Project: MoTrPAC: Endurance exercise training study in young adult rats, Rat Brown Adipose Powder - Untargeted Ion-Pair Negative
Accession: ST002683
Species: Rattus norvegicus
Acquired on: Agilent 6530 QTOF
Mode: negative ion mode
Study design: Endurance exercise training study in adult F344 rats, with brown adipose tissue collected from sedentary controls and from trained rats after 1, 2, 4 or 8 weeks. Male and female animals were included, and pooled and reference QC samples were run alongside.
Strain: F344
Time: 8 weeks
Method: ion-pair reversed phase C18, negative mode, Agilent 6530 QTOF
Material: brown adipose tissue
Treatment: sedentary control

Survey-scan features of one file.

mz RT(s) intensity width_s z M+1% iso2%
505.107 79 9.4e4 4 - - -
636.176 79 5.9e4 4 - - -
886.204 79 4.8e4 4 1 46 -
511.161 79 3.2e4 4 - - -
637.188 79 2.2e4 4 - - -
761.190 79 2.2e4 6 - - -
380.092 79 2.0e4 4 - - -
466.124 79 1.4e4 5 1 19 -
452.139 80 8.2e4 4 1 16 11
397.117 80 3.9e4 3 - - -
427.128 80 3.3e4 4 1 19 -
88.042 80 2.8e4 5 1 6 -
708.222 80 2.5e4 4 - - -
367.107 80 2.1e4 3 - - -
702.167 80 1.4e4 4 - - -
130.063 81 2.7e4 5 - - -
353.097 82 4.0e4 4 1 16 -
228.082 82 3.5e4 4 - - -
125.019 82 3.3e4 4 - - -
598.189 83 1.2e4 3 - - -
369.101 84 3.3e4 4 - - -
552.168 84 1.2e4 3 - - -
140.012 85 6.8e4 7 - - -
116.072 85 3.5e4 7 1 9 -
242.080 85 2.6e4 8 - - -
78.960 85 2.3e4 18 - - -
323.078 85 1.9e4 7 1 12 -
281.032 85 1.8e4 5 - - -
464.097 85 1.5e4 6 - - -
605.117 86 1.1e4 5 - - -
444.032 97 1.2e4 8 1 11 -
303.013 98 1.6e4 18 1 14 -
111.020 104 2.2e4 7 1 7 -
148.044 108 2.0e4 8 1 15 -
319.077 108 1.1e4 7 1 21 -
306.033 109 1.5e4 9 1 14 9
230.047 109 1.4e4 9 - - -
226.083 109 1.2e4 9 1 16 -
388.036 110 1.2e4 9 - - -
141.017 116 1.6e4 24 - - -
234.976 118 1.6e4 29 - - -
217.003 119 3.0e4 22 - - -
980.019 122 4.0e5 4 1 22 -
1037.934 122 1.3e5 4 1 33 10
982.995 122 3.8e4 4 1 20 -
299.007 122 1.5e4 19 - - -
381.010 124 1.4e4 18 - - -
180.067 132 3.9e4 9 1 12 -
333.143 132 2.1e4 8 1 19 -
283.164 133 2.3e4 8 - - -
151.026 137 4.3e4 14 1 6 -
288.077 140 2.0e4 24 1 17 -
212.091 141 1.9e4 21 1 10 -
441.153 141 1.8e4 12 - - -
365.169 142 2.1e4 9 1 16 -
518.245 142 1.5e4 9 1 23 -
459.125 142 1.1e4 11 1 28 47
130.088 143 4.9e4 8 1 7 -
359.150 143 2.5e4 10 1 22 -
589.319 143 2.1e4 7 1 28 -
512.227 143 2.0e4 9 1 29 -
442.261 143 1.3e4 7 1 14 -
283.164 144 7.4e4 7 1 15 -
374.157 144 5.2e4 8 1 19 4
436.242 144 3.9e4 7 1 20 -
430.223 144 3.8e4 7 1 21 5
583.300 144 2.5e4 7 1 27 -
289.184 144 2.2e4 7 1 7 -
448.196 144 2.1e4 7 1 29 42
601.272 144 1.7e4 7 1 30 39
377.123 144 1.5e4 8 1 21 47
117.929 144 1.4e4 16 - - -
530.199 144 1.3e4 9 1 30 48
243.062 145 5.3e4 11 1 13 -
116.929 146 9.4e4 16 - - -
130.945 146 1.7e4 16 - - -
370.080 149 1.5e4 24 - - -
217.003 153 2.4e4 27 1 8 -
299.006 153 1.2e4 20 1 11 -
141.017 154 1.1e4 27 - - -
234.976 158 1.4e4 31 - - -
980.017 213 3.4e5 3 1 22 4
1037.931 213 1.1e5 3 1 32 -
1051.946 213 2.2e4 3 1 34 -
1079.941 213 1.5e4 3 - - -
982.995 213 1.3e4 3 - - -
955.972 213 1.2e4 3 - - -
315.081 225 2.9e4 10 1 14 4
245.971 225 2.2e4 7 1 17 6
331.046 225 1.8e4 8 1 17 6
183.971 226 2.0e4 7 1 14 -
146.046 229 2.8e4 12 - - -
116.929 233 2.6e4 24 - - -
217.003 240 1.5e4 25 1 10 -
158.939 253 1.5e4 25 - - -
167.021 266 2.5e4 9 1 8 -
165.006 266 1.1e4 10 - - -
183.016 267 1.8e4 9 - - -
217.003 275 1.4e4 63 - - -
116.929 281 1.9e4 56 - - -
